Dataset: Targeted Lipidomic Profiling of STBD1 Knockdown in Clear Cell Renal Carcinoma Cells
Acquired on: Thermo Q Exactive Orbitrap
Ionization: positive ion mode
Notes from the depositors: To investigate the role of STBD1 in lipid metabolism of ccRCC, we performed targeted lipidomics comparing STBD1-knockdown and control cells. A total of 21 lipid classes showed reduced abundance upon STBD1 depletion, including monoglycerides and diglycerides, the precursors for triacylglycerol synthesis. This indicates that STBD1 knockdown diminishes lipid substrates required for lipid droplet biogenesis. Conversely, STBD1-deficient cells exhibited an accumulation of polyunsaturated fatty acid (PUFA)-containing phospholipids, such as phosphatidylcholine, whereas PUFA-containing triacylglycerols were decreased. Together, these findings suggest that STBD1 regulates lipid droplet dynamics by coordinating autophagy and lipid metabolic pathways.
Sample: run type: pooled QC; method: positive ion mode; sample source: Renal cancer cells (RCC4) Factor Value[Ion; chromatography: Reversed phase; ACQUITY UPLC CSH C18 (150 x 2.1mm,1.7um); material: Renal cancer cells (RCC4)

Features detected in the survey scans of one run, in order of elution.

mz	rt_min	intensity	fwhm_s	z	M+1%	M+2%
945.6605	7.44	3.9e4	15	2	93	-
760.5142	7.47	5.1e4	19	1	41	-
689.5595	7.50	8.9e5	8	1	42	11
720.5386	7.50	6.4e5	6	1	43	11
698.5570	7.50	1.6e5	8	-	-	-
856.5859	7.50	1.1e5	18	1	51	-
703.5747	7.50	1.0e5	22	-	-	-
680.5460	7.50	9.3e4	6	-	-	-
836.5441	7.50	4.6e4	11	1	39	-
769.5007	7.50	3.7e4	11	-	-	-
625.5194	7.52	3.8e5	8	1	41	-
496.5090	7.52	3.2e5	8	1	36	-
711.5413	7.52	2.3e5	8	1	46	10
885.5489	7.52	1.2e5	6	1	49	-
907.5309	7.52	1.1e5	6	1	51	-
902.5761	7.52	1.1e5	6	1	49	-
929.5139	7.52	6.6e4	10	-	-	-
923.6472	7.52	4.6e4	10	2	86	-
840.5762	7.52	4.1e4	15	1	63	-
809.6841	7.52	3.9e4	6	-	-	-
725.5569	7.52	3.9e4	15	-	-	-
850.2516	7.55	7.0e5	6	1	80	67
852.5589	7.55	3.3e5	8	1	43	-
830.5771	7.55	2.8e5	8	1	55	-
874.5409	7.55	2.1e5	8	1	39	-
847.6036	7.55	1.9e5	6	1	70	22
877.2624	7.55	1.6e5	6	1	70	64
569.5413	7.55	7.0e4	6	-	-	-
942.5292	7.55	5.1e4	8	1	70	-
681.3643	7.55	4.6e4	10	1	36	-
563.5038	7.55	4.3e4	8	-	-	-
878.5745	7.58	5.3e4	20	1	50	-
905.5145	7.58	4.3e4	7	-	-	-
884.5354	7.58	3.8e4	7	-	-	-
628.5878	7.60	1.4e5	8	1	36	-
688.4916	7.60	5.0e4	18	1	64	-
894.2690	7.60	4.2e4	6	3	202	-
901.6343	7.60	4.1e4	13	2	104	-
692.5227	7.63	6.0e5	13	1	43	10
1340.9005	7.63	1.2e5	8	2	167	-
715.5098	7.63	5.2e4	29	-	-	-
870.5242	7.66	1.5e5	11	1	56	-
818.5683	7.66	1.0e5	13	1	40	-
609.4340	7.66	9.3e4	10	1	34	-
738.5074	7.66	8.6e4	8	-	-	-
802.5360	7.68	7.0e5	13	1	52	-
313.2735	7.68	4.4e5	18	1	19	-
904.5906	7.68	1.6e5	8	1	53	-
909.5467	7.68	1.5e5	10	1	60	-
749.5327	7.68	1.4e5	16	1	41	-
771.5150	7.68	1.3e5	16	1	49	-
887.5647	7.68	1.2e5	10	1	44	-
931.5295	7.68	9.5e4	9	1	46	-
882.6004	7.68	9.4e4	23	1	53	-
613.5190	7.68	8.7e4	8	-	-	-
589.5192	7.68	8.6e4	11	1	57	-
793.4973	7.68	8.4e4	16	-	-	-
1215.7677	7.68	8.1e4	8	1	85	-
385.2736	7.68	7.0e4	17	-	-	-
818.5096	7.68	6.8e4	14	-	-	-
766.5608	7.68	6.3e4	14	1	57	-
736.5851	7.68	5.2e4	11	-	-	-
627.5348	7.71	4.4e5	9	1	41	15
805.5413	7.71	5.6e4	9	-	-	-
724.6325	7.71	4.6e4	9	-	-	-
1210.8109	7.71	4.2e4	5	-	-	-
873.5468	7.71	3.7e4	13	-	-	-
712.5145	7.74	5.5e5	6	1	43	-
726.5314	7.74	4.1e5	5	1	46	-
703.4542	7.74	4.1e5	6	1	43	-
547.3996	7.74	2.7e5	6	1	26	-
719.4282	7.74	2.2e5	6	1	34	-
674.5567	7.74	1.5e5	5	-	-	-
253.2160	7.74	9.3e4	9	-	-	-
823.5807	7.74	7.8e4	8	1	58	-
764.5240	7.74	6.6e4	6	-	-	-
280.2350	7.74	4.2e4	22	-	-	-
367.3206	7.74	3.9e4	19	-	-	-
808.5741	7.76	7.0e5	14	1	30	5
696.5387	7.76	2.8e5	6	-	-	-
810.5283	7.76	1.6e5	9	1	48	-
777.5367	7.76	1.5e5	8	-	-	-
1087.6869	7.76	1.4e5	6	1	63	-
896.5382	7.76	1.3e5	11	-	-	-
639.5348	7.76	9.8e4	8	-	-	-
540.5354	7.76	9.6e4	10	-	-	-
396.4201	7.76	6.7e4	6	-	-	-
879.6206	7.76	6.2e4	9	2	107	-
270.2142	7.76	6.0e4	78	-	-	-
832.5129	7.76	4.5e4	18	-	-	-
281.2473	7.76	4.4e4	31	-	-	-
432.2382	7.76	3.8e4	27	-	-	-
584.5614	7.79	7.5e5	8	1	39	9
664.5276	7.79	3.2e5	14	1	45	14
797.5302	7.79	2.8e5	16	1	55	28
1231.7633	7.79	2.6e5	6	1	102	42
1226.8088	7.79	2.6e5	6	1	99	-
1247.7379	7.79	1.8e5	9	1	77	-
606.5435	7.79	6.9e4	6	-	-	-
845.5290	7.79	5.7e4	13	-	-	-
887.5021	7.79	4.6e4	14	-	-	-
483.4085	7.79	3.7e4	24	-	-	-
792.5751	7.81	2.0e5	13	1	46	-
819.5129	7.81	1.7e5	14	-	-	-
846.5246	7.81	9.3e4	13	1	53	-
794.5069	7.81	7.4e4	21	-	-	-
808.5091	7.81	4.5e4	13	-	-	-
520.5090	7.84	2.4e5	6	-	-	-
1006.6671	7.84	2.0e5	8	1	56	-
554.5874	7.84	1.1e5	6	-	-	-
538.5199	7.84	8.0e4	10	1	47	-
858.1086	7.84	4.9e4	16	-	-	-
609.4332	7.87	8.5e4	8	-	-	-
1063.6359	7.87	7.4e4	5	-	-	-
686.5091	7.87	6.2e4	16	-	-	-
594.5249	7.87	5.7e4	13	-	-	-
428.3847	7.87	4.7e4	24	-	-	-
250.9876	7.87	4.2e4	79	-	-	-
778.5359	7.90	7.0e5	16	1	44	-
693.6004	7.90	3.3e5	7	1	34	-
346.3328	7.90	2.1e5	8	-	-	-
1506.0963	7.90	1.9e5	6	-	-	-
675.5895	7.90	1.8e5	7	-	-	-
768.5511	7.90	1.6e5	8	1	34	-
299.2578	7.90	1.5e5	10	-	-	-
829.6656	7.90	1.2e5	8	-	-	-
438.3790	7.90	1.0e5	72	-	-	-
848.4952	7.90	1.0e5	8	-	-	-
722.5537	7.90	9.5e4	8	-	-	-
835.5914	7.90	9.3e4	10	2	66	-
773.6032	7.90	9.3e4	6	-	-	-
922.5002	7.90	9.2e4	10	1	47	-
1484.1128	7.90	8.8e4	6	1	96	-
786.6011	7.90	7.2e4	8	-	-	-
844.4837	7.90	7.2e4	10	-	-	-
916.4820	7.90	6.0e4	8	-	-	-
795.5130	7.90	5.6e4	18	-	-	-
384.3345	7.90	4.6e4	23	-	-	-
788.6180	7.90	4.2e4	13	-	-	-
717.5327	7.90	4.1e4	13	-	-	-
802.5956	7.90	3.9e4	8	-	-	-
688.5244	7.90	3.7e4	24	-	-	-
804.5512	7.92	8.9e5	10	-	-	-
786.5255	7.92	7.6e5	10	1	56	15
738.5066	7.92	7.4e5	6	1	45	-
569.5409	7.92	7.2e5	8	-	-	-
686.5564	7.92	2.8e5	6	1	33	-
854.5129	7.92	2.4e5	10	1	45	-
843.6812	7.92	2.2e5	6	1	39	-
1528.0791	7.92	1.8e5	6	1	93	-
1550.0587	7.92	1.4e5	8	1	99	-
668.5460	7.92	1.3e5	6	-	-	-
763.5365	7.92	1.3e5	6	-	-	-
760.4890	7.92	1.2e5	6	1	47	-
780.5109	7.92	1.1e5	8	1	54	-
724.5130	7.92	1.0e5	6	-	-	-
556.5294	7.92	9.8e4	10	-	-	-
801.6351	7.92	8.7e4	8	-	-	-
778.6128	7.92	7.3e4	5	-	-	-
785.5189	7.92	6.6e4	6	-	-	-
424.3631	7.92	6.5e4	21	-	-	-
570.5010	7.92	6.0e4	6	-	-	-
255.2315	7.92	5.6e4	26	-	-	-
712.5243	7.92	5.1e4	11	-	-	-
687.5132	7.92	4.9e4	11	-	-	-
556.4423	7.92	4.6e4	13	-	-	-
269.2472	7.92	4.5e4	37	-	-	-
265.0032	7.92	4.0e4	13	-	-	-
912.4713	7.92	3.9e4	11	-	-	-
791.5390	7.92	3.7e4	11	-	-	-
385.3493	7.92	3.7e4	27	-	-	-
740.5644	7.95	6.3e5	6	1	47	-
928.5909	7.95	4.1e5	5	1	52	-
911.5644	7.95	3.0e5	6	1	67	22
933.5464	7.95	2.8e5	6	1	57	-
526.5195	7.95	2.5e5	8	1	27	-
412.4146	7.95	1.8e5	6	-	-	-
718.5824	7.95	1.5e5	6	-	-	-
955.5285	7.95	1.4e5	6	-	-	-
840.6121	7.95	1.2e5	8	1	76	-
820.5178	7.95	1.0e5	22	1	66	-
691.5750	7.95	9.7e4	8	-	-	-
862.5923	7.95	8.6e4	5	1	38	-
872.5390	7.95	7.4e4	11	-	-	-
468.3895	7.95	6.1e4	13	-	-	-
799.5943	7.95	5.4e4	6	-	-	-
302.3052	7.95	3.8e4	30	-	-	-
1215.7691	7.98	4.7e5	6	-	-	-
1210.8138	7.98	4.3e5	6	1	77	-
1238.8292	7.98	1.5e5	6	-	-	-
1232.7467	7.98	1.4e5	6	-	-	-
551.5036	8.00	2.4e5	6	1	34	-
721.4864	8.00	4.4e4	31	-	-	-
283.1750	8.00	4.4e4	78	-	-	-
834.5237	8.03	6.2e4	11	-	-	-
910.5503	8.03	3.9e4	6	-	-	-
376.3953	8.11	7.3e5	5	-	-	-
636.4963	8.11	6.5e5	14	-	-	-
775.5484	8.11	4.3e5	12	1	69	-
619.1185	8.11	3.2e5	6	-	-	-
453.2289	8.14	3.2e5	153	-	-	-
279.2314	8.14	2.2e5	16	-	-	-
714.5085	8.14	1.6e5	9	-	-	-
338.3413	8.16	5.9e5	14	-	-	-
908.6174	8.16	5.1e5	7	-	-	-
820.5852	8.16	4.7e5	13	1	63	-
690.5423	8.16	4.7e5	12	-	-	-
858.6006	8.16	4.0e5	15	1	55	-
716.5608	8.16	3.0e5	13	-	-	-
274.2736	8.16	2.8e5	15	-	-	-
676.5270	8.16	2.5e5	6	-	-	-
290.2686	8.16	1.6e5	9	-	-	-
719.5418	8.18	6.2e5	9	-	-	-
776.5790	8.18	4.1e5	6	-	-	-
651.5346	8.18	4.1e5	10	-	-	-
790.5378	8.18	3.1e5	9	-	-	-
282.2788	8.18	2.4e5	21	-	-	-
812.5441	8.18	1.9e5	12	-	-	-
383.3304	8.21	4.8e5	12	-	-	-
752.5209	8.21	3.0e5	28	-	-	-
794.5690	8.23	8.7e5	10	1	50	-
341.3047	8.23	6.5e5	6	-	-	-
739.7186	8.23	6.1e5	6	-	-	-
1412.0684	8.23	5.4e5	6	1	64	-
385.3465	8.23	2.6e5	11	-	-	-
931.5273	8.23	2.4e5	6	-	-	-
1027.6960	8.26	6.1e5	4	-	-	-
759.6214	8.26	5.6e5	7	-	-	-
1444.1751	8.26	5.5e5	6	1	91	-
540.5348	8.26	2.4e5	9	-	-	-
499.5211	8.28	7.7e5	6	1	42	-
913.5802	8.28	7.5e5	6	-	-	-
517.5319	8.28	4.0e5	6	-	-	-
828.6150	8.28	3.4e5	9	-	-	-
1439.0889	8.28	2.9e5	12	-	-	-
661.5277	8.28	2.4e5	8	-	-	-
751.5721	8.31	4.1e5	9	-	-	-
796.5077	8.31	3.7e5	13	-	-	-
281.0500	8.33	7.0e5	6	-	-	-
812.4945	8.33	3.2e5	6	1	61	-
1460.0682	8.33	2.6e5	9	-	-	-
839.5135	8.33	2.3e5	6	1	55	-
327.2525	8.33	1.6e5	29	-	-	-
1486.0838	8.36	7.8e5	8	1	83	37
739.6002	8.36	5.2e5	9	1	51	-
755.0372	8.36	4.4e5	9	-	-	-
1060.5030	8.36	3.3e5	8	-	-	-
536.7933	8.36	2.6e5	6	-	-	-
535.5389	8.36	2.6e5	8	-	-	-
784.5112	8.36	2.5e5	11	1	52	-
1062.2518	8.36	2.4e5	6	-	-	-
1120.8096	8.36	2.4e5	8	-	-	-
415.0361	8.36	1.7e5	9	-	-	-
267.1951	8.36	1.1e5	9	-	-	-
1464.0996	8.38	5.9e5	12	1	88	-
1536.0967	8.38	2.1e5	9	1	79	-
551.5032	8.38	2.0e5	9	-	-	-
630.5529	8.38	2.0e5	9	-	-	-
790.6064	8.38	1.7e5	14	-	-	-
391.2837	8.38	1.2e5	16	-	-	-
755.5753	8.38	1.1e5	9	-	-	-
814.5729	8.41	3.3e5	11	-	-	-
885.6194	8.41	2.7e5	9	-	-	-
678.5431	8.41	2.1e5	15	-	-	-
779.5435	8.41	1.7e5	9	-	-	-
717.5613	8.41	1.4e5	9	-	-	-
731.5501	8.43	3.0e5	12	-	-	-
1514.1141	8.43	2.8e5	8	1	91	-
820.5250	8.43	1.9e5	8	-	-	-
1512.0962	8.43	1.8e5	16	-	-	-
526.4310	8.43	8.8e4	11	-	-	-
283.2264	8.43	8.1e4	26	-	-	-
812.5494	8.46	5.7e5	15	1	55	-
586.4384	8.46	5.2e5	6	-	-	-
707.8531	8.46	2.8e5	9	-	-	-
766.4759	8.46	2.7e5	7	-	-	-
1540.1275	8.46	2.6e5	15	1	103	-
581.4927	8.46	1.7e5	6	-	-	-
1476.0400	8.46	1.7e5	6	-	-	-
757.5136	8.46	1.5e5	9	-	-	-
384.3465	8.46	1.1e5	26	-	-	-
1490.1165	8.48	5.0e5	10	1	92	54
796.5849	8.48	5.0e5	12	1	65	-
664.4912	8.48	2.6e5	6	-	-	-
810.5275	8.48	2.2e5	20	-	-	-
762.5815	8.48	2.0e5	20	-	-	-
910.6312	8.48	1.7e5	6	1	67	-
924.2701	8.51	8.7e5	6	1	75	86
1530.1344	8.51	5.4e5	6	1	97	-
744.6093	8.51	2.2e5	6	-	-	-
785.9947	8.51	2.1e5	12	-	-	-
708.8060	8.51	1.7e5	7	-	-	-
787.0531	8.51	1.7e5	9	-	-	-
731.6028	8.51	1.6e5	10	-	-	-
752.5223	8.51	1.5e5	6	-	-	-
570.4577	8.51	8.2e4	23	-	-	-
738.5273	8.53	8.5e5	6	-	-	-
886.6228	8.53	7.6e5	7	1	47	-
1566.1458	8.53	2.2e5	9	1	91	-
482.4051	8.53	1.5e5	21	-	-	-
295.2264	8.53	1.1e5	20	-	-	-
253.2158	8.53	8.5e4	17	-	-	-
223.1689	8.53	6.5e4	12	-	-	-
556.5298	8.55	3.3e5	9	1	50	-
743.5776	8.55	2.6e5	12	-	-	-
492.5502	8.55	2.4e5	6	-	-	-
736.5855	8.55	2.0e5	12	1	45	-
682.2289	8.55	1.4e5	6	-	-	-
641.6557	8.55	1.3e5	7	-	-	-
1506.1073	8.55	1.0e5	12	-	-	-
256.2630	8.55	8.2e4	24	-	-	-
255.1949	8.55	8.2e4	23	-	-	-
614.4836	8.55	6.0e4	9	-	-	-
795.5600	8.58	2.7e5	8	-	-	-
267.1951	8.58	1.1e5	14	-	-	-
916.5265	8.58	9.9e4	11	-	-	-
416.2143	8.58	9.0e4	18	-	-	-
796.5257	8.60	7.8e5	11	1	48	20
860.6161	8.60	7.4e5	12	-	-	-
1516.1298	8.60	3.6e5	15	1	95	64
1485.1359	8.60	3.0e5	6	-	-	-
768.0455	8.60	1.9e5	9	-	-	-
1513.1031	8.60	1.8e5	15	-	-	-
811.5301	8.60	1.6e5	18	-	-	-
1159.8324	8.60	1.4e5	11	-	-	-
754.0619	8.60	1.1e5	8	-	-	-
300.1443	8.60	8.8e4	10	-	-	-
496.4201	8.60	6.4e4	14	-	-	-
781.0534	8.63	3.9e5	11	-	-	-
1538.1130	8.63	3.1e5	8	1	128	-
838.5108	8.63	2.8e5	8	1	47	48
789.8032	8.63	1.7e5	9	-	-	-
549.4878	8.63	1.2e5	9	-	-	-
698.5115	8.63	1.2e5	8	-	-	-
882.5971	8.63	1.2e5	17	-	-	-
704.5538	8.63	1.1e5	15	-	-	-
352.1078	8.63	7.4e4	14	-	-	-
313.2368	8.66	5.4e4	11	-	-	-
906.6062	8.68	8.3e5	8	1	45	14
889.5799	8.68	7.6e5	8	1	65	16
911.5621	8.68	6.7e5	8	1	50	15
816.5895	8.68	6.0e5	11	1	51	-
591.5349	8.68	2.2e5	11	1	60	-
762.5013	8.68	2.1e5	6	-	-	-
933.5448	8.68	1.8e5	8	-	-	-
746.5097	8.68	1.6e5	9	-	-	-
842.5692	8.68	1.4e5	12	-	-	-
524.5404	8.68	1.2e5	6	-	-	-
752.5537	8.68	9.2e4	11	-	-	-
730.5384	8.68	8.8e4	17	-	-	-
899.5580	8.68	8.5e4	23	-	-	-
237.1844	8.68	7.2e4	16	-	-	-
299.2576	8.68	7.1e4	13	-	-	-
842.6271	8.71	4.2e5	6	1	46	-
820.5846	8.71	3.2e5	9	1	66	-
794.0611	8.71	3.0e5	8	-	-	-
518.5660	8.71	2.0e5	6	-	-	-
1565.1334	8.71	2.0e5	8	-	-	-
617.5503	8.71	1.9e5	9	-	-	-
1078.6535	8.71	1.6e5	8	-	-	-
864.6099	8.71	1.5e5	8	-	-	-
1198.8536	8.71	1.3e5	9	-	-	-
1591.1474	8.71	1.0e5	11	1	90	-
1172.8437	8.71	8.9e4	9	-	-	-
637.4645	8.71	6.5e4	13	-	-	-
874.5547	8.73	7.0e5	9	1	43	-
822.5422	8.73	6.7e5	9	1	43	22
739.5725	8.73	4.2e5	9	1	30	-
339.2890	8.73	4.0e5	15	1	23	-
738.5048	8.73	3.8e5	8	1	35	-
784.5106	8.73	3.4e5	9	1	44	-
784.5254	8.73	3.0e5	6	-	-	-
864.5257	8.73	2.7e5	8	1	75	73
891.5447	8.73	2.0e5	8	-	-	-
807.0684	8.73	1.9e5	9	-	-	-
575.5040	8.73	1.9e5	11	-	-	-
846.6008	8.73	1.5e5	12	-	-	-
395.4052	8.73	1.3e5	15	-	-	-
811.9613	8.73	1.2e5	6	-	-	-
342.3079	8.73	1.1e5	9	-	-	-
633.5072	8.73	6.7e4	9	-	-	-
868.5878	8.73	6.4e4	9	-	-	-
512.5040	8.76	3.7e5	6	-	-	-
534.4861	8.76	1.5e5	6	-	-	-
406.3291	8.76	1.4e5	11	-	-	-
777.5646	8.76	1.4e5	9	-	-	-
813.0175	8.76	7.7e4	6	-	-	-
621.3107	8.76	5.4e4	6	-	-	-
712.5248	8.79	5.8e5	8	-	-	-
788.5155	8.79	5.6e5	8	-	-	-
518.9605	8.79	2.2e5	6	2	63	-
625.5195	8.79	1.7e5	8	-	-	-
818.5661	8.79	1.6e5	15	1	55	-
810.5002	8.79	1.5e5	8	-	-	-
868.6406	8.79	1.2e5	6	-	-	-
738.5397	8.79	1.0e5	8	-	-	-
526.4317	8.79	9.0e4	13	-	-	-
391.2840	8.79	7.6e4	11	-	-	-
778.5734	8.81	2.1e5	5	-	-	-
795.5986	8.81	1.7e5	6	-	-	-
